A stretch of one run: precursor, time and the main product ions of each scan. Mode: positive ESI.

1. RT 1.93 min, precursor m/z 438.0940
|m/e|rel_int|
|---|---|
|438.096|999|
|291.145|312|
|318.049|249|
|207.111|193|
|422.133|189|
|365.202|182|
|195.985|171|
|103.032|160|
|396.241|152|
|373.961|145|
|199.024|141|
|265.126|141|
|282.940|141|
|309.150|141|
|386.707|137|
|212.059|134|
|292.153|134|
|342.122|134|
|155.038|130|
|275.039|130|
|279.001|130|
|415.209|130|
|298.933|126|
|252.143|123|
|221.028|119|
|337.185|115|
|344.846|115|
|178.006|111|
|434.783|111|
|199.970|108|
|232.982|104|
|345.151|104|
|353.001|104|
|193.096|100|
|81.071|97|
|433.192|97|

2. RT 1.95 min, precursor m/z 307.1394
|m/e|rel_int|
|---|---|
|307.136|999|
|290.135|343|
|275.117|310|
|130.047|211|
|259.118|173|
|204.037|166|
|289.131|159|
|123.079|144|
|243.084|119|
|137.095|99|
|88.955|94|
|297.080|88|
|221.078|83|
|247.002|83|
|260.129|81|
|245.099|76|
|291.979|76|
|214.088|74|
|235.040|72|
|305.251|70|
|245.073|67|
|281.003|67|
|123.003|63|
|131.065|63|
|290.099|63|
|147.005|61|
|199.022|61|
|212.106|61|
|213.110|61|
|185.010|58|
|302.992|58|
|200.058|56|
|242.997|54|
|260.090|54|
|228.097|52|
|284.017|52|

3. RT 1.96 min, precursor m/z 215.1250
|m/e|rel_int|
|---|---|
|215.123|999|
|181.062|241|
|158.959|191|
|133.925|187|
|174.985|187|
|199.036|187|
|175.958|179|
|213.116|175|
|159.033|154|
|97.068|150|
|135.917|150|
|195.022|137|
|202.073|137|
|100.034|133|
|193.918|129|
|143.998|121|
|187.033|112|
|128.986|104|
|100.992|96|
|209.032|83|
|149.936|50|

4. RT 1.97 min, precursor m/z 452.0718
|m/e|rel_int|
|---|---|
|452.077|999|
|276.043|224|
|277.057|106|
|262.831|89|
|233.019|83|
|286.142|83|
|195.976|78|
|268.987|70|
|123.045|66|
|196.107|66|
|108.045|64|
|193.101|64|
|414.041|63|
|427.780|59|
|273.138|57|
|180.995|54|
|312.016|50|
|176.112|49|
|230.006|49|
|239.102|49|
|325.976|49|
|369.071|49|
|196.016|47|
|254.004|47|
|284.868|47|
|318.061|45|
|246.132|43|
|366.842|43|
|182.082|42|
|181.023|40|
|294.164|38|
|162.028|36|
|168.064|36|
|354.214|36|
|314.205|35|
|415.084|33|

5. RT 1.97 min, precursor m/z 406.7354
|m/e|rel_int|
|---|---|
|300.213|999|
|339.165|907|
|115.956|889|
|286.010|851|
|309.674|851|
|146.117|759|
|230.101|759|
|151.031|740|
|270.985|740|
|118.081|703|
|235.990|648|
|304.009|648|
|359.249|648|
|202.094|629|
|248.157|629|
|190.037|611|
|237.149|611|
|335.158|611|
|362.940|611|
|363.079|611|
|371.212|611|
|149.074|592|
|169.045|592|
|280.997|592|
|364.900|592|
|133.079|574|
|151.086|574|
|229.102|574|
|319.124|574|
|132.101|555|
|216.122|500|
|226.969|500|
|242.139|481|
|233.122|463|
|245.075|463|
|203.043|444|

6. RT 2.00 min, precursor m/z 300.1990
|m/e|rel_int|
|---|---|
|300.198|999|
|193.135|498|
|250.155|217|
|216.120|204|
|145.045|142|
|202.109|132|
|188.100|122|
|189.068|105|
|123.113|102|
|194.149|92|
|253.019|92|
|259.731|92|
|260.984|92|
|272.169|92|
|143.094|90|
|283.076|90|
|284.122|85|
|200.110|82|
|234.169|82|
|245.151|82|
|226.933|80|
|242.126|80|
|129.978|75|
|238.171|75|
|198.008|72|
|279.019|62|
|281.008|62|
|102.089|60|
|97.062|57|
|137.018|55|
|175.081|55|
|226.068|55|
|124.953|52|
|159.069|50|
|240.094|37|

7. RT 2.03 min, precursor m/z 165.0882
|m/e|rel_int|
|---|---|
|165.088|999|
|150.061|260|
|125.985|201|
|146.934|196|
|141.105|186|
|153.015|171|
|138.080|162|
|145.929|132|
|143.000|127|
|147.059|122|
|122.017|54|

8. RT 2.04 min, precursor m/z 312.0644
|m/e|rel_int|
|---|---|
|312.067|999|
|198.020|230|
|134.059|162|
|294.055|81|
|136.075|76|
|161.086|75|
|146.064|63|
|162.072|58|
|119.072|55|
|188.087|48|
|189.080|46|
|160.089|45|
|204.076|44|
|165.064|41|
|135.065|39|
|187.057|39|
|194.034|32|
|150.058|31|
|184.089|29|
|161.027|26|
|202.096|25|
|201.064|25|
|265.935|24|
|273.136|24|
|152.068|23|
|297.128|22|
|159.085|21|
|213.068|21|
|93.058|21|
|127.076|21|
|230.094|21|
|186.035|20|
|172.990|20|
|107.990|19|
|120.074|19|
|192.094|19|

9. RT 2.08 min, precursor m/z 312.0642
|m/e|rel_int|
|---|---|
|312.066|999|
|198.021|148|
|134.060|103|
|294.055|97|
|161.083|97|
|108.043|58|
|162.065|41|
|136.076|41|
|202.099|39|
|295.054|37|
|156.011|33|
|135.061|32|
|246.087|25|
|230.090|21|
|93.033|20|
|176.079|19|
|236.048|17|
|146.059|16|
|199.024|16|
|184.090|16|
|150.055|16|
|174.076|14|
|130.973|14|
|119.072|13|
|151.993|13|
|93.069|13|
|272.274|13|
|149.133|12|
|207.098|12|
|225.102|12|
|229.996|12|
|213.007|12|
|160.085|11|
|147.080|11|
|267.148|11|
|233.040|10|

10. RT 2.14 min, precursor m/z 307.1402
|m/e|rel_int|
|---|---|
|307.141|999|
|275.116|525|
|290.138|401|
|259.119|270|
|243.087|190|
|139.060|110|
|291.130|91|
|200.066|74|
|276.113|70|
|189.075|66|
|242.078|65|
|241.082|55|
|198.073|52|
|229.106|50|
|249.036|43|
|226.087|42|
|178.981|41|
|144.991|40|
|165.120|40|
|177.024|40|
|260.118|39|
|96.054|38|
|162.908|38|
|184.015|38|
|221.107|38|
|244.112|38|
|275.078|38|
|291.217|38|
|245.073|37|
|250.179|37|
|165.055|36|
|247.052|34|
|276.085|33|
|290.093|33|
|191.081|32|
|264.907|32|

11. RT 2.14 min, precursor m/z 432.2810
|m/e|rel_int|
|---|---|
|415.249|999|
|432.283|447|
|416.256|400|
|133.086|365|
|89.058|335|
|177.115|221|
|254.064|174|
|255.062|150|
|417.256|133|
|202.105|127|
|415.171|116|
|371.230|114|
|191.081|103|
|353.232|97|
|430.165|97|
|219.079|95|
|87.044|90|
|397.248|90|
|244.089|86|
|170.931|82|
|203.112|82|
|173.076|80|
|384.998|80|
|412.158|77|
|197.059|75|
|252.857|73|
|155.998|69|
|177.006|69|
|358.378|67|
|170.119|64|
|239.134|64|
|386.016|64|
|175.091|62|
|250.108|62|
|385.271|60|
|334.144|58|

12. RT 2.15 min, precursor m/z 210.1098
|m/e|rel_int|
|---|---|
|210.112|999|
|191.064|352|
|183.146|314|
|86.092|290|
|144.959|190|
|192.103|151|
|99.002|132|
|104.032|128|
|138.127|128|
|145.010|128|
|81.014|124|
|86.109|124|
|151.108|124|
|153.093|124|
|182.913|124|
|165.125|108|
|96.053|101|
|194.115|101|
|201.867|101|
|203.931|101|
|93.009|97|
|181.037|93|
|168.942|70|
|98.953|66|

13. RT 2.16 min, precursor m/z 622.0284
|m/e|rel_int|
|---|---|
|622.028|999|
|540.007|109|
|477.991|58|
|393.973|40|
|212.914|38|
|245.936|38|
|191.960|38|
|228.908|35|
|558.018|31|
|227.928|29|
|475.987|29|
|229.923|28|
|226.974|27|
|267.941|26|
|221.943|25|
|183.098|25|
|208.963|25|
|415.976|24|
|351.956|23|
|270.973|23|
|248.915|22|
|183.986|22|
|499.945|22|
|290.923|21|
|541.006|21|
|268.995|21|
|331.950|21|
|548.152|20|
|213.917|20|
|289.940|20|
|455.983|20|
|565.511|20|
|247.924|19|
|211.940|19|
|288.932|19|
|479.008|19|

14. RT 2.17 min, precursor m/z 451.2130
|m/e|rel_int|
|---|---|
|451.214|999|
|393.211|232|
|404.063|54|
|245.086|44|
|329.078|38|
|221.115|37|
|376.432|37|
|383.000|37|
|293.076|36|
|385.449|36|
|376.236|35|
|186.981|33|
|300.191|33|
|216.134|32|
|364.252|32|
|304.826|31|
|395.214|31|
|318.885|29|
|301.171|28|
|161.014|26|
|164.069|26|
|252.132|26|
|403.052|26|
|242.006|25|
|298.914|25|
|312.956|25|
|226.875|24|
|272.126|24|
|287.071|23|
|359.090|23|
|257.123|22|
|297.869|22|
|249.095|21|
|80.946|20|
|177.009|20|
|324.229|20|

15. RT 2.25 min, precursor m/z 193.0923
|m/e|rel_int|
|---|---|
|193.090|999|
|135.043|506|
|173.993|236|
|134.051|205|
|133.978|192|
|168.034|183|
|112.039|179|
|123.042|175|
|108.983|166|
|172.038|166|
|125.058|161|
|170.959|140|
|111.047|113|
|179.053|113|
|149.079|109|
|107.991|100|
|131.998|74|
|176.215|74|
|174.952|70|
|165.006|48|

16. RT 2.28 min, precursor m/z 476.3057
|m/e|rel_int|
|---|---|
|459.285|999|
|476.300|954|
|133.087|793|
|89.058|531|
|460.281|240|
|200.025|193|
|103.040|177|
|461.293|159|
|324.005|145|
|470.750|143|
|177.114|137|
|233.006|132|
|354.225|132|
|431.085|130|
|113.094|114|
|123.113|103|
|299.727|100|
|215.082|98|
|171.115|95|
|401.131|95|
|131.053|92|
|135.089|90|
|240.151|90|
|303.052|90|
|313.858|90|
|379.243|90|
|99.045|87|
|377.895|85|
|461.194|85|
|429.082|82|
|457.229|82|
|84.082|79|
|235.068|79|
|221.145|77|
|342.966|77|
|293.060|74|

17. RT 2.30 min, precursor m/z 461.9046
|m/e|rel_int|
|---|---|
|461.904|999|
|293.060|337|
|294.058|185|
|180.020|174|
|421.130|163|
|177.110|159|
|309.973|159|
|318.846|156|
|440.207|152|
|294.136|148|
|194.113|141|
|271.080|138|
|271.989|134|
|262.958|130|
|423.262|130|
|160.973|127|
|192.099|127|
|407.048|127|
|76.037|123|
|142.011|123|
|205.007|123|
|89.056|116|
|299.000|116|
|404.962|112|
|417.015|112|
|459.255|112|
|459.160|109|
|179.001|105|
|200.015|105|
|201.092|101|
|238.872|98|
|185.042|94|
|254.077|94|
|310.933|90|
|320.992|90|
|254.981|87|

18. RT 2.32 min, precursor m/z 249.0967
|m/e|rel_int|
|---|---|
|157.048|999|
|139.002|909|
|185.045|610|
|157.013|205|
|115.039|187|
|203.091|176|
|203.058|142|
|111.005|135|
|129.019|128|
|133.049|99|
|186.049|94|
|249.100|66|
|158.055|60|
|184.952|43|
|175.067|37|
|163.999|33|
|168.914|33|
|171.037|30|

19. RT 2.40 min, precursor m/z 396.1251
|m/e|rel_int|
|---|---|
|86.059|999|
|396.123|260|
|259.106|183|
|244.983|42|
|278.069|41|
|290.038|41|
|327.052|39|
|356.821|34|
|309.851|33|
|230.012|31|
|148.904|30|

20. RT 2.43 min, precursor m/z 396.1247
|m/e|rel_int|
|---|---|
|86.058|999|
|396.124|738|
|259.103|490|
|339.217|176|
|174.059|157|
|159.093|134|
|348.200|134|
|185.096|127|
|253.157|127|
|127.035|124|
|250.075|121|
|326.878|118|
|276.886|111|
|315.140|111|
|87.065|108|
|152.048|104|
|167.966|104|
|154.086|98|
|327.164|98|
|375.000|91|
|305.104|88|
|309.041|88|
|351.053|88|
|101.057|85|
|250.969|85|
|299.108|85|
|359.053|85|
|288.923|82|
|225.015|75|
|351.970|69|
|380.782|65|
|320.808|55|
|350.231|55|
|373.226|55|

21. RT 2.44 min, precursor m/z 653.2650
|m/e|rel_int|
|---|---|
|477.238|999|
|207.064|486|
|653.263|425|
|478.243|197|
|479.251|169|
|195.066|140|
|621.965|100|
|303.126|99|
|349.360|99|
|445.663|97|
|158.093|95|
|175.118|91|
|584.002|84|
|294.154|81|
|349.018|79|
|309.149|75|
|438.942|74|
|491.308|74|
|159.078|72|
|321.138|72|
|488.965|72|
|175.033|68|
|151.088|66|
|195.030|66|
|230.992|66|
|296.138|66|
|109.068|65|
|341.161|65|
|516.038|65|
|535.239|65|
|295.195|63|
|340.051|63|
|573.001|63|
|102.091|61|
|110.066|61|
|383.969|61|

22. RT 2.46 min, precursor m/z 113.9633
|m/e|rel_int|
|---|---|
|113.963|999|
|90.946|123|

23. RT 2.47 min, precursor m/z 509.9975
|m/e|rel_int|
|---|---|
|301.109|999|
|319.117|827|
|221.042|599|
|273.107|317|
|207.068|313|
|274.107|274|
|371.372|227|
|257.130|215|
|257.105|192|
|301.077|172|
|422.978|172|
|222.048|168|
|320.118|161|
|429.989|161|
|255.110|157|
|498.490|153|
|188.067|149|
|230.090|145|
|265.102|145|
|302.103|145|
|209.087|141|
|427.214|137|
|176.977|133|
|223.078|133|
|268.072|133|
|447.245|133|
|324.123|129|
|334.016|129|
|367.087|125|
|179.154|121|
|393.095|121|
|309.104|118|
|407.740|118|
|325.165|114|
|328.946|110|
|414.745|106|

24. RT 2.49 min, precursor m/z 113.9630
|m/e|rel_int|
|---|---|
|113.964|999|
|108.010|132|
|99.027|101|
|86.059|65|
|100.942|40|

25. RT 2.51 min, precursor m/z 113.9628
|m/e|rel_int|
|---|---|
|113.963|999|
|96.044|125|
|111.057|119|
|90.946|117|

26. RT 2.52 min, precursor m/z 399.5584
|m/e|rel_int|
|---|---|
|282.039|999|
|254.058|454|
|283.038|367|
|156.009|314|
|328.024|314|
|310.014|286|
|292.006|248|
|195.973|238|
|213.982|235|
|231.996|211|
|273.036|186|
|346.040|160|
|250.006|136|
|255.061|121|
|291.047|121|
|329.033|107|
|190.100|93|
|107.058|91|
|108.042|91|
|213.937|90|
|284.044|90|
|93.056|83|
|214.989|83|
|276.044|83|
|134.985|72|
|265.245|72|
|164.085|62|
|280.066|62|
|157.016|56|
|284.027|56|
|140.016|55|
|110.059|53|
|173.074|52|
|200.021|52|
|397.115|52|
|94.060|51|

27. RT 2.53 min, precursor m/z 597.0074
|m/e|rel_int|
|---|---|
|361.964|999|
|343.955|386|
|363.968|308|
|561.030|282|
|345.953|230|
|362.966|216|
|140.017|184|
|341.157|126|
|233.993|102|
|156.013|97|
|562.035|94|
|183.961|85|
|146.071|82|
|343.926|79|
|433.112|72|
|232.996|63|
|579.046|63|
|147.084|62|
|250.998|62|
|325.994|60|
|344.959|59|
|580.049|57|
|181.985|50|
|279.992|48|
|185.957|46|
|215.113|45|
|386.993|43|
|183.066|42|
|216.123|42|
|232.013|42|
|383.020|41|
|147.053|40|
|209.075|40|
|249.106|40|
|343.184|39|
|435.022|39|

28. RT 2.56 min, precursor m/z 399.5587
|m/e|rel_int|
|---|---|
|282.038|999|
|254.058|223|
|140.017|195|
|328.028|191|
|291.043|168|
|156.007|131|
|195.973|118|
|231.994|117|
|213.982|117|
|346.033|116|
|310.018|112|
|93.055|100|
|273.033|94|
|292.013|91|
|284.031|75|
|250.003|69|
|283.036|67|
|190.101|65|
|160.085|48|
|356.024|48|
|274.041|46|
|108.044|45|
|173.016|45|
|86.059|42|
|99.051|42|
|158.004|41|
|147.074|39|
|192.935|34|
|255.067|34|
|121.991|33|
|348.021|33|
|193.026|32|
|204.031|32|
|379.057|32|
|170.022|31|
|202.822|31|

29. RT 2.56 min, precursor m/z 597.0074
|m/e|rel_int|
|---|---|
|361.968|999|
|343.958|452|
|561.031|415|
|363.960|331|
|140.015|222|
|345.948|145|
|156.011|116|
|562.032|103|
|359.967|76|
|325.986|73|
|364.961|71|
|362.968|62|
|157.017|46|
|339.964|45|
|107.060|44|
|141.026|41|
|93.060|41|
|435.523|39|
|341.156|38|
|189.092|37|
|187.944|34|
|204.966|34|
|328.029|33|
|337.083|33|
|264.005|32|
|159.052|31|
|233.983|31|
|400.064|31|

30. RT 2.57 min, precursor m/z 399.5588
|m/e|rel_int|
|---|---|
|282.038|999|
|254.060|474|
|156.012|178|
|140.013|136|
|195.971|126|
|273.037|123|
|291.042|119|
|346.037|112|
|283.035|106|
|328.027|84|
|213.984|76|
|250.006|62|
|255.062|62|
|310.016|62|
|231.996|58|
|292.006|55|
|107.061|47|
|254.024|46|
|284.032|38|
|292.048|36|
|93.056|33|

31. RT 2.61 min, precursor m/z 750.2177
|m/e|rel_int|
|---|---|
|321.133|999|
|207.065|667|
|254.059|631|
|303.123|459|
|322.138|151|
|275.127|123|
|304.125|90|
|156.010|77|
|159.044|72|
|208.068|64|
|255.062|51|
|195.066|45|
|323.137|32|
|321.083|32|

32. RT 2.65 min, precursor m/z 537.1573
|m/e|rel_int|
|---|---|
|537.160|999|
|361.125|365|
|343.117|324|
|344.120|195|
|359.112|173|
|535.153|101|
|535.177|89|
|319.664|69|
|276.156|65|
|269.042|62|
|226.038|61|
|329.126|61|
|86.098|59|
|255.073|58|
|465.286|57|
|439.488|55|
|313.111|54|
|519.164|53|
|132.962|51|
|229.044|51|
|276.052|51|
|511.007|51|
|206.033|50|
|345.094|50|
|276.036|49|
|520.057|49|
|209.068|47|
|277.048|46|
|305.236|46|
|333.093|46|
|507.493|46|
|281.143|44|
|290.998|44|
|322.147|44|
|475.072|44|
|191.000|43|

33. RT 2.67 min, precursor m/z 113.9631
|m/e|rel_int|
|---|---|
|113.962|999|
|90.943|40|

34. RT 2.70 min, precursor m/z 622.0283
|m/e|rel_int|
|---|---|
|622.032|999|
|245.937|112|
|413.976|82|
|393.968|79|
|212.923|73|
|540.018|69|
|267.931|56|
|477.998|47|
|287.949|43|
|556.546|42|
|331.957|41|
|290.921|40|
|333.944|38|
|311.952|37|
|423.199|37|
|351.965|36|
|112.953|34|
|374.970|34|
|557.991|34|
|190.976|33|
|394.973|33|
|354.975|32|
|184.972|31|
|425.982|31|
|543.769|31|
|86.062|29|
|243.942|29|
|482.019|29|
|309.947|29|
|299.246|28|
|455.988|28|
|303.032|27|
|563.357|27|
|585.250|27|
|271.107|27|
|289.940|27|

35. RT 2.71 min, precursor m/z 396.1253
|m/e|rel_int|
|---|---|
|86.059|999|
|396.124|480|
|259.102|179|
|87.081|61|
|86.096|58|
|174.049|55|
|331.166|50|
|199.036|48|
|201.163|47|
|201.124|46|
|227.020|46|
|274.009|46|
|213.162|43|
|143.015|42|
|309.118|41|
|76.933|40|
|134.041|40|
|290.983|40|
|362.055|40|
|87.066|37|
|209.089|37|
|269.130|37|
|276.890|36|
|328.971|36|
|346.119|35|
|153.035|34|
|200.064|34|
|231.990|34|

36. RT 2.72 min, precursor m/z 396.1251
|m/e|rel_int|
|---|---|
|86.059|999|
|259.109|482|
|396.125|480|
|235.103|134|
|84.053|61|
|211.135|58|
|258.968|53|
|201.047|52|
|394.188|52|
|87.061|50|
|209.114|50|
|293.062|49|
|349.134|46|
|157.972|45|
|225.917|45|
|229.121|45|
|241.119|45|
|375.082|44|
|181.088|42|
|195.969|41|
|193.017|40|
|394.163|40|
|271.114|37|
|321.185|37|
|329.367|37|
|147.114|36|
|82.944|34|
|152.001|34|
|189.001|32|
|392.985|32|
|194.029|30|
|353.017|30|

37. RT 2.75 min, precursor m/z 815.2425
|m/e|rel_int|
|---|---|
|408.125|999|
|793.965|215|
|744.066|189|
|174.052|168|
|698.286|160|
|161.018|151|
|724.841|148|
|204.082|145|
|193.094|142|
|686.748|142|
|659.160|134|
|449.033|131|
|485.687|131|
|682.500|131|
|407.197|125|
|537.083|125|
|758.154|125|
|339.937|122|
|170.103|116|
|467.707|116|
|737.344|113|
|752.056|113|
|158.905|110|
|711.162|110|
|102.054|107|
|236.087|107|
|619.999|105|
|787.543|105|
|127.032|99|
|264.915|99|
|305.341|99|
|716.744|99|
|287.189|96|
|557.261|96|
|572.994|96|
|178.085|93|

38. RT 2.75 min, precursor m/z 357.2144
|m/e|rel_int|
|---|---|
|357.213|999|
|250.152|882|
|216.123|529|
|143.093|384|
|202.107|234|
|159.066|179|
|81.069|114|
|217.127|104|
|84.080|99|
|99.042|86|
|160.067|83|
|251.153|83|
|145.048|79|
|323.182|75|
|176.095|72|
|121.027|71|
|179.008|71|
|178.083|68|
|209.122|61|
|228.143|61|
|222.079|56|
|290.061|56|
|232.028|55|
|129.051|54|
|223.084|51|
|252.990|51|
|98.060|49|
|171.084|49|
|220.036|49|
|144.061|48|
|261.034|48|
|285.129|48|
|97.103|47|
|123.113|45|
|196.988|45|
|216.092|45|

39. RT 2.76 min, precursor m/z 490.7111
|m/e|rel_int|
|---|---|
|490.712|999|
|130.064|129|
|110.070|113|
|426.179|111|
|306.120|110|
|218.147|99|
|257.028|99|
|464.193|99|
|222.000|93|
|86.098|90|
|489.196|90|
|98.073|86|
|321.071|86|
|404.155|86|
|408.097|84|
|480.172|81|
|241.080|75|
|434.168|75|
|151.013|74|
|420.168|74|
|468.214|74|
|166.072|72|
|295.099|70|
|140.888|68|
|250.042|68|
|215.070|66|
|269.125|66|
|320.092|66|
|324.150|66|
|334.106|66|
|335.189|66|
|422.141|66|
|429.958|66|
|329.978|65|
|391.097|65|
|345.238|63|

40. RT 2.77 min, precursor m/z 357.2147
|m/e|rel_int|
|---|---|
|357.214|999|
|250.155|918|
|123.118|362|
|159.064|305|
|202.106|293|
|145.049|195|
|216.122|182|
|251.158|153|
|143.093|125|
|115.039|104|
|181.086|93|
|263.168|82|
|217.121|81|
|229.127|59|
|201.111|58|
|324.205|58|
|138.061|55|
|184.134|55|
|299.139|51|
|209.112|47|
|280.973|47|
|95.085|45|
|125.984|45|
|223.111|45|
|99.041|43|
|123.043|43|
|140.143|43|
|241.125|41|
|261.160|41|
|322.953|41|
|110.097|40|
|171.102|40|
|203.108|40|
|291.192|40|
|321.041|39|
|337.086|39|

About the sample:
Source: Homo sapiens
Acquired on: maXis 4G
Preparation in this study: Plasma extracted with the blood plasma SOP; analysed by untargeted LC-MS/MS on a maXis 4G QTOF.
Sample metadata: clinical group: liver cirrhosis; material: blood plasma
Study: Nobel twin study blood plasma
Keywords: blood, serum, twins, NAFLD, Cirrhosis
